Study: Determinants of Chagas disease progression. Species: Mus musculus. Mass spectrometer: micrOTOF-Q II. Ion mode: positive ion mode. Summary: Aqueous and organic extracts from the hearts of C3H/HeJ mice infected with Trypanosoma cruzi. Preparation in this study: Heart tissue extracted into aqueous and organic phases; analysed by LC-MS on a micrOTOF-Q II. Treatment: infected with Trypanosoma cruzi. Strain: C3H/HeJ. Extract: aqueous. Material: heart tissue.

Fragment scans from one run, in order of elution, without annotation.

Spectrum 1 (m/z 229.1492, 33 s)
96.0812 = 7
98.0581 = 8
114.0610 = 14
116.0712 = 4
124.0771 = 4
142.0885 = 100
143.0904 = 11
170.0846 = 3

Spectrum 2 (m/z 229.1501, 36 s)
96.0831 = 9
113.9770 = 6
114.0615 = 7
119.9421 = 9
124.0760 = 7
141.9946 = 5
142.0872 = 100
143.0947 = 10
151.0531 = 5

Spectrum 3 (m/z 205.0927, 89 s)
115.0555 = 22
117.0625 = 16
118.0671 = 100
119.0688 = 15
132.0819 = 19
142.0667 = 20
143.0736 = 37
144.0830 = 43
146.0613 = 59
159.0940 = 14

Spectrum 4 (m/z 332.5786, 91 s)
130.0479 = 26
131.0471 = 21
142.0878 = 38
177.0306 = 31
184.0952 = 23
227.1406 = 21
261.1274 = 100
262.1320 = 27
291.0829 = 38
292.0905 = 42

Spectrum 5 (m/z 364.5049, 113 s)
110.0726 = 100
120.0810 = 76
141.1028 = 32
156.0780 = 53
169.0985 = 26
235.1199 = 36
255.1477 = 22
260.1511 = 13
284.1269 = 35
288.1495 = 47

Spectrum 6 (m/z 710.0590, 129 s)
106.0524 = 23
129.1046 = 100
213.0890 = 22
226.1218 = 45
240.1355 = 30
635.3310 = 28
655.5529 = 23
655.7539 = 37
655.9524 = 52
656.1507 = 33

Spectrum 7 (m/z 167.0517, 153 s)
115.0038 = 5
116.0003 = 6
133.0143 = 59
134.0133 = 8
149.0451 = 4
151.0251 = 100
152.0201 = 15

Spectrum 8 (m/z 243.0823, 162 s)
103.0556 = 7
130.0646 = 15
145.0785 = 15
170.0728 = 28
172.0869 = 100
198.0668 = 95
199.0718 = 14
200.0858 = 15
216.0757 = 56
217.0864 = 9

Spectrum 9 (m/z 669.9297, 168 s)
110.0761 = 84
120.0809 = 92
129.1030 = 100
136.0752 = 57
200.1365 = 29
201.1249 = 50
217.0791 = 32
300.1179 = 34
555.7795 = 30
610.9886 = 26

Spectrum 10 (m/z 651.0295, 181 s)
102.0574 = 37
110.0736 = 31
120.0823 = 35
129.1019 = 100
136.0760 = 32
187.1422 = 25
223.1510 = 24
244.0956 = 26
260.1089 = 31
373.1884 = 24

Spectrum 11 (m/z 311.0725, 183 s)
92.0508 = 23
108.0459 = 63
141.0536 = 9
154.0633 = 16
156.0143 = 19
156.0783 = 100
157.0782 = 7
173.0606 = 11
230.0815 = 7
245.1055 = 20

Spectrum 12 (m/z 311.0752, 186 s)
92.0504 = 29
108.0468 = 70
141.0548 = 8
154.0631 = 19
156.0125 = 17
156.0795 = 100
173.0602 = 12
218.0247 = 14
230.0812 = 8
245.1057 = 26

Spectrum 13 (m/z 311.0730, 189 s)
92.0512 = 21
108.0453 = 53
154.0639 = 14
156.0157 = 20
156.0772 = 100
173.0577 = 16
218.0247 = 22
230.0798 = 15
245.1039 = 40
246.1053 = 9

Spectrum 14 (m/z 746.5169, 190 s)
101.0735 = 19
110.0757 = 18
120.0802 = 28
129.1035 = 100
130.1071 = 18
136.0757 = 19
201.1263 = 16
216.1046 = 23
229.1212 = 19
355.1655 = 19

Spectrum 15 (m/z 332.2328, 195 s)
85.0271 = 31
86.0293 = 17
97.0662 = 16
103.0389 = 27
107.0884 = 19
135.1203 = 18
144.1024 = 41
145.0578 = 17
255.1581 = 100
273.1678 = 30

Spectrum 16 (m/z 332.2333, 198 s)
85.0262 = 62
111.1166 = 37
144.1059 = 79
145.0502 = 30
255.1557 = 100
256.1596 = 17
273.1714 = 43

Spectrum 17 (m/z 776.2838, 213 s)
110.0724 = 67
120.0818 = 100
129.1033 = 84
130.1057 = 20
136.0796 = 23
159.0919 = 17
164.1181 = 18
200.1412 = 18
240.1318 = 22
245.0940 = 17

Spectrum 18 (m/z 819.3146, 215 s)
110.0735 = 48
120.0821 = 73
129.1015 = 100
136.0780 = 27
159.0942 = 31
215.1382 = 14
217.0830 = 13
231.1148 = 16
245.0806 = 13
300.1255 = 12

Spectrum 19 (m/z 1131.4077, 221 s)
1107.8807 = 86
1121.4650 = 96
1122.1552 = 80
1123.4120 = 93
1123.5762 = 90
1123.8859 = 79
1124.2935 = 80
1124.5262 = 89
1125.3632 = 87
1129.1870 = 100

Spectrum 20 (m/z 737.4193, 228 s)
110.0724 = 56
120.0815 = 65
129.1027 = 100
143.1172 = 16
159.0914 = 26
186.1237 = 16
201.1231 = 16
217.0823 = 16
231.1247 = 23
243.1402 = 17

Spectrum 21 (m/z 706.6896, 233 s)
110.0719 = 99
120.0819 = 78
129.1019 = 100
132.0806 = 19
136.0753 = 17
159.0917 = 27
201.1189 = 20
217.1233 = 16
272.1546 = 22
415.2424 = 17

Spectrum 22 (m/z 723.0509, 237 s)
120.0817 = 93
129.1051 = 100
136.0770 = 35
159.0930 = 33
169.1296 = 28
201.1225 = 41
325.1757 = 32
625.3248 = 28
678.8771 = 31
712.7100 = 30

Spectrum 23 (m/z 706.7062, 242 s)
110.0725 = 45
120.0837 = 47
129.1028 = 100
159.0939 = 60
226.1228 = 24
240.1341 = 17
544.6284 = 20
590.6472 = 16
654.3530 = 18
685.8557 = 16

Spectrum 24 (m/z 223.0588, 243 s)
169.0374 = 6
178.9674 = 6
190.0231 = 6
191.0029 = 75
192.0047 = 12
207.0325 = 61
208.0315 = 13
209.0132 = 100
210.0119 = 10
211.0075 = 10

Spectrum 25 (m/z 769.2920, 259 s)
103.0569 = 27
110.0724 = 71
120.0828 = 100
129.1050 = 97
136.0758 = 73
137.0788 = 27
159.0919 = 60
173.1245 = 22
201.1171 = 22
251.1136 = 28

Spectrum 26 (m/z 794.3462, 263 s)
104.0551 = 25
110.0745 = 49
120.0810 = 100
129.1030 = 67
130.0684 = 24
136.0736 = 18
159.0899 = 22
252.1689 = 15
327.1544 = 16
409.1591 = 38

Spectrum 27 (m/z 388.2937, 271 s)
144.0997 = 41
243.9698 = 42
311.2262 = 100

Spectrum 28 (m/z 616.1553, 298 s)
498.1485 = 10
499.1489 = 5
543.1509 = 4
555.1724 = 6
556.1698 = 4
557.1635 = 100
558.1661 = 42
559.1656 = 14
614.1743 = 13

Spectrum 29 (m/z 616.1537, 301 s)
498.1470 = 11
555.1651 = 8
557.1640 = 100
558.1657 = 42
559.1667 = 9
614.1788 = 18

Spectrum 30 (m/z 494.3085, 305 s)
104.1079 = 39
124.9998 = 14
184.0743 = 100
185.0766 = 8
311.2557 = 8
312.2643 = 8
378.0466 = 5
476.3159 = 16
477.3160 = 10
491.3569 = 5

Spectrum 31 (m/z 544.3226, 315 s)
104.1079 = 29
125.0014 = 14
184.0755 = 100
185.0776 = 8
258.1090 = 3
483.2503 = 17
484.2499 = 6
526.3284 = 5

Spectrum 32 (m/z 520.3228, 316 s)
104.1089 = 29
125.0015 = 14
184.0763 = 100
185.0773 = 7
258.1084 = 8
337.2764 = 10
502.3277 = 18
503.3335 = 5

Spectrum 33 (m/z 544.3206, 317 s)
104.1089 = 33
125.0018 = 13
184.0758 = 100
185.0782 = 7
258.1117 = 8
483.2480 = 5
526.3290 = 17
527.3319 = 5

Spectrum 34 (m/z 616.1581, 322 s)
498.1488 = 12
543.1443 = 3
555.1585 = 12
557.1634 = 100
558.1655 = 37
559.1660 = 6
572.1359 = 3
614.1736 = 13

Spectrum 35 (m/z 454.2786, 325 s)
282.2789 = 11
313.2738 = 100
314.2768 = 18

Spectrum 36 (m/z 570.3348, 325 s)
104.1090 = 14
125.0002 = 25
184.0729 = 100
185.0787 = 16
237.1471 = 6
258.1086 = 23
313.2744 = 6
385.2646 = 11
387.2854 = 6
552.3361 = 26

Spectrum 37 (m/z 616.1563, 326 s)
496.3427 = 7
498.1454 = 6
544.1361 = 5
555.1603 = 11
556.1603 = 5
557.1617 = 100
558.1660 = 46
559.1739 = 5
572.1405 = 13
614.1700 = 14

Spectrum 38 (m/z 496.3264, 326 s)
104.1085 = 23
125.0014 = 9
184.0758 = 100
185.0766 = 4
258.1112 = 5
313.2732 = 9
478.3276 = 11
479.3282 = 3

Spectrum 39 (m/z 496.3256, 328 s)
104.1081 = 30
125.0013 = 10
184.0755 = 100
185.0771 = 6
258.1122 = 5
313.2744 = 12
419.2503 = 3
478.3285 = 18
479.3313 = 5

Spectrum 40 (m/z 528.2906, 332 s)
131.0852 = 15
169.1043 = 9
184.0779 = 7
243.1326 = 8
269.2250 = 14
313.2520 = 7
356.2993 = 22
357.3000 = 8
387.2856 = 100
388.2995 = 13

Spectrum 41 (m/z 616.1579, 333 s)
184.0785 = 4
477.9831 = 5
484.9521 = 3
498.1551 = 13
499.1469 = 4
555.1581 = 14
557.1619 = 100
558.1635 = 36
559.1572 = 11
614.1838 = 14

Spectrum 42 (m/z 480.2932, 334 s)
104.1090 = 4
121.1017 = 4
184.0735 = 4
308.2932 = 12
309.2993 = 4
339.2905 = 100
340.2939 = 22

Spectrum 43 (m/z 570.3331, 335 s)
98.9844 = 13
104.1076 = 36
117.0742 = 8
124.9995 = 26
173.0233 = 6
184.0749 = 100
185.0793 = 9
385.2755 = 14
552.3491 = 10
553.3464 = 5

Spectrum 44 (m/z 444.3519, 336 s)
144.1043 = 31
267.2837 = 53
284.3047 = 54
367.2813 = 100
368.2982 = 29

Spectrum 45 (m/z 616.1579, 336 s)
184.0759 = 5
435.2683 = 6
498.1456 = 8
555.1718 = 8
556.1715 = 5
557.1644 = 100
558.1671 = 34
559.1796 = 8
572.1532 = 9
614.1833 = 17

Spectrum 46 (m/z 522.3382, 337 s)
104.1085 = 36
125.0024 = 14
184.0747 = 100
185.0772 = 5
258.1101 = 10
339.2912 = 13
504.3424 = 20
505.3465 = 7

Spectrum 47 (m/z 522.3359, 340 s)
104.1080 = 36
125.0037 = 13
134.0576 = 4
184.0744 = 100
185.0779 = 5
258.1111 = 12
337.2755 = 5
339.2922 = 11
504.3403 = 24
505.3397 = 5

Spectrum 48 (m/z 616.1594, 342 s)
184.0722 = 11
321.1315 = 6
498.1484 = 12
543.1412 = 5
557.1617 = 100
558.1594 = 40
559.1837 = 8
572.1570 = 6
598.1639 = 5
614.1713 = 27

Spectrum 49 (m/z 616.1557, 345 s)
184.0773 = 10
361.2792 = 7
498.1533 = 10
499.1529 = 10
555.1599 = 10
556.1750 = 14
557.1641 = 100
558.0076 = 6
558.1706 = 50
614.1813 = 17

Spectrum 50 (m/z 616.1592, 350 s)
433.2826 = 11
498.1536 = 7
539.9998 = 5
543.1494 = 7
556.1741 = 4
557.1593 = 100
558.1665 = 39
572.1415 = 7
573.1547 = 6
614.1716 = 11

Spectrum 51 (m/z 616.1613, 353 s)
194.0606 = 9
349.2331 = 7
498.1447 = 11
544.1566 = 10
553.4903 = 8
555.1519 = 13
557.1622 = 100
558.1629 = 40
559.1656 = 16
614.1843 = 22

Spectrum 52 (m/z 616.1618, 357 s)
184.0730 = 9
341.1821 = 5
498.1554 = 7
540.0132 = 12
555.1543 = 16
557.1635 = 100
558.1686 = 44
614.1635 = 14

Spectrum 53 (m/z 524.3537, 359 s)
104.1062 = 22
105.1118 = 5
125.0001 = 15
184.0742 = 100
258.1081 = 6
310.6739 = 6
339.2797 = 9
341.3066 = 16
478.3272 = 3
506.3548 = 13

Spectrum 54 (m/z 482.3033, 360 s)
310.3097 = 13
311.3107 = 3
341.3059 = 100
342.3081 = 24

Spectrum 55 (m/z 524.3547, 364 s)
104.1084 = 27
125.0008 = 12
184.0755 = 100
185.0774 = 5
258.1122 = 8
341.3062 = 10
342.3087 = 3
506.3593 = 17
507.3637 = 6

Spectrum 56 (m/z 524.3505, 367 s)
97.1018 = 3
104.1084 = 28
125.0042 = 15
184.0751 = 100
185.0783 = 7
258.1146 = 7
341.3090 = 13
447.2834 = 4
506.3568 = 24
507.3667 = 6

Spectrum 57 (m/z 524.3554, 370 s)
104.1094 = 26
125.0007 = 12
149.0079 = 7
184.0742 = 100
185.0818 = 12
258.1126 = 7
341.3058 = 19
342.3105 = 6
506.3621 = 10
507.3625 = 8

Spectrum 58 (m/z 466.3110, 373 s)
184.0686 = 4
294.3136 = 100
295.3226 = 16
312.3227 = 20
313.3247 = 6
392.2914 = 6
448.3225 = 7
463.2990 = 14
464.3152 = 7

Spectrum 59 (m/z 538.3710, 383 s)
104.1080 = 68
105.1112 = 12
125.0007 = 27
184.0771 = 100
355.3140 = 14
356.3181 = 13
520.3800 = 23
521.3829 = 10
535.3138 = 29
536.3237 = 23

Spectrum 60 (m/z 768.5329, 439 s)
121.0986 = 10
124.9973 = 14
184.0759 = 90
330.2741 = 11
339.2928 = 13
341.3008 = 100
342.3210 = 19
395.3121 = 20
627.5319 = 60
628.5350 = 30
